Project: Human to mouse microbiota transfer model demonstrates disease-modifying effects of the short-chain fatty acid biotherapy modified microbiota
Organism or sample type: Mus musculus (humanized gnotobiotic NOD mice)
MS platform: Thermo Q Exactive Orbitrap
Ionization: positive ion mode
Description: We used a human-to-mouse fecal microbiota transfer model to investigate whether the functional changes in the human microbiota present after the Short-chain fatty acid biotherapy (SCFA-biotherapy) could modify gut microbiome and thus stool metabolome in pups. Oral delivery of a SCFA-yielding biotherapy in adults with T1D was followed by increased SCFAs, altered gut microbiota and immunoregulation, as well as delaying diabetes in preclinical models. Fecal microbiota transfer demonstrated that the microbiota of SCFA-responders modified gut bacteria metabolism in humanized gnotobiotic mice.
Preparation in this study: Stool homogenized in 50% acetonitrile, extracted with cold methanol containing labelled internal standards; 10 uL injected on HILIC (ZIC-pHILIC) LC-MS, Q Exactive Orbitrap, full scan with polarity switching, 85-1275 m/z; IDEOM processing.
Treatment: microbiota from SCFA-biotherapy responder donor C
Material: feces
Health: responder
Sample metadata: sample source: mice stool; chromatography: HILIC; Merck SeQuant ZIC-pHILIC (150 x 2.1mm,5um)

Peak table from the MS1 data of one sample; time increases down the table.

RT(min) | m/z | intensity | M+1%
10.58 | 204.050 | 3.2e6 | -
10.58 | 142.050 | 2.3e6 | -
10.58 | 204.167 | 2.0e6 | -
10.58 | 384.187 | 1.4e6 | -
10.58 | 388.148 | 1.4e6 | -
10.58 | 556.167 | 1.3e6 | -
10.58 | 285.121 | 1.1e6 | -
10.58 | 179.082 | 9.7e5 | -
10.60 | 114.055 | 4.1e6 | -
10.60 | 221.113 | 3.5e6 | -
10.60 | 449.232 | 3.4e6 | -
10.60 | 370.162 | 3.1e6 | -
10.60 | 256.129 | 3.0e6 | -
10.60 | 326.145 | 1.6e6 | -
10.60 | 475.193 | 1.4e6 | -
10.60 | 240.098 | 1.3e6 | -
10.60 | 320.134 | 1.2e6 | -
10.60 | 372.075 | 1.1e6 | -
10.60 | 307.166 | 1.0e6 | -
10.61 | 123.055 | 3.3e6 | -
10.61 | 359.158 | 2.0e6 | -
10.61 | 129.055 | 1.6e6 | -
10.61 | 581.162 | 1.2e6 | -
10.61 | 354.206 | 1.2e6 | -
10.61 | 209.092 | 1.2e6 | -
10.61 | 330.168 | 1.0e6 | -
10.61 | 230.084 | 9.8e5 | -
10.61 | 374.217 | 9.6e5 | -
10.63 | 325.176 | 2.4e6 | -
10.63 | 243.134 | 2.3e6 | -
10.63 | 364.171 | 1.9e6 | -
10.63 | 355.223 | 1.5e6 | -
10.63 | 193.142 | 1.4e6 | -
10.63 | 322.140 | 1.4e6 | -
10.63 | 415.180 | 1.4e6 | -
10.63 | 223.108 | 1.3e6 | -
10.63 | 437.241 | 1.3e6 | -
10.64 | 340.158 | 1.5e6 | -
10.64 | 263.132 | 1.4e6 | -
10.64 | 165.091 | 1.2e6 | -
10.64 | 410.168 | 1.1e6 | -
10.64 | 170.093 | 1.1e6 | -
10.64 | 431.214 | 1.0e6 | -
10.66 | 268.118 | 3.5e6 | -
10.66 | 169.069 | 1.6e6 | -
10.66 | 267.097 | 1.3e6 | -
10.66 | 301.122 | 9.7e5 | -
10.67 | 156.077 | 3.7e6 | -
10.67 | 344.145 | 1.9e6 | -
10.67 | 175.108 | 1.9e6 | -
10.67 | 365.156 | 1.6e6 | -
10.67 | 354.166 | 1.6e6 | -
10.67 | 211.118 | 1.3e6 | -
10.67 | 277.092 | 1.1e6 | -
10.67 | 494.150 | 1.1e6 | -
10.67 | 207.066 | 9.7e5 | -
10.69 | 146.081 | 4.4e6 | -
10.69 | 433.122 | 3.3e6 | 34
10.69 | 206.066 | 2.8e6 | -
10.69 | 233.100 | 1.7e6 | -
10.69 | 266.113 | 1.4e6 | -
10.69 | 172.061 | 1.3e6 | -
10.69 | 192.066 | 1.2e6 | -
10.69 | 147.065 | 1.2e6 | -
10.69 | 450.236 | 1.1e6 | -
10.70 | 232.119 | 5.3e6 | -
10.70 | 246.145 | 1.8e6 | -
10.70 | 211.070 | 1.6e6 | -
10.70 | 341.183 | 1.4e6 | -
10.70 | 356.146 | 1.0e6 | -
10.70 | 317.134 | 9.9e5 | -
10.72 | 197.093 | 1.9e6 | -
10.72 | 194.103 | 1.6e6 | -
10.72 | 298.148 | 1.6e6 | -
10.72 | 199.080 | 1.2e6 | -
10.72 | 280.093 | 1.0e6 | -
10.73 | 164.092 | 4.0e6 | -
10.73 | 329.134 | 2.9e6 | -
10.73 | 333.133 | 2.6e6 | -
10.73 | 409.170 | 1.2e6 | -
10.73 | 144.081 | 1.2e6 | -
10.75 | 300.120 | 3.0e6 | -
10.75 | 300.144 | 2.1e6 | -
10.75 | 196.061 | 2.1e6 | -
10.75 | 231.117 | 2.0e6 | -
10.75 | 376.172 | 1.5e6 | -
10.75 | 246.017 | 1.5e6 | -
10.75 | 337.140 | 1.4e6 | -
10.75 | 233.113 | 1.3e6 | -
10.75 | 181.059 | 1.2e6 | -
10.75 | 331.150 | 1.1e6 | -
10.76 | 196.072 | 3.4e6 | -
10.76 | 187.072 | 3.0e6 | -
10.76 | 186.113 | 2.8e6 | -
10.76 | 378.177 | 2.0e6 | -
10.76 | 350.160 | 1.5e6 | -
10.76 | 262.149 | 1.1e6 | -
10.76 | 186.087 | 1.1e6 | -
10.78 | 208.040 | 4.9e6 | -
10.78 | 258.097 | 4.3e6 | -
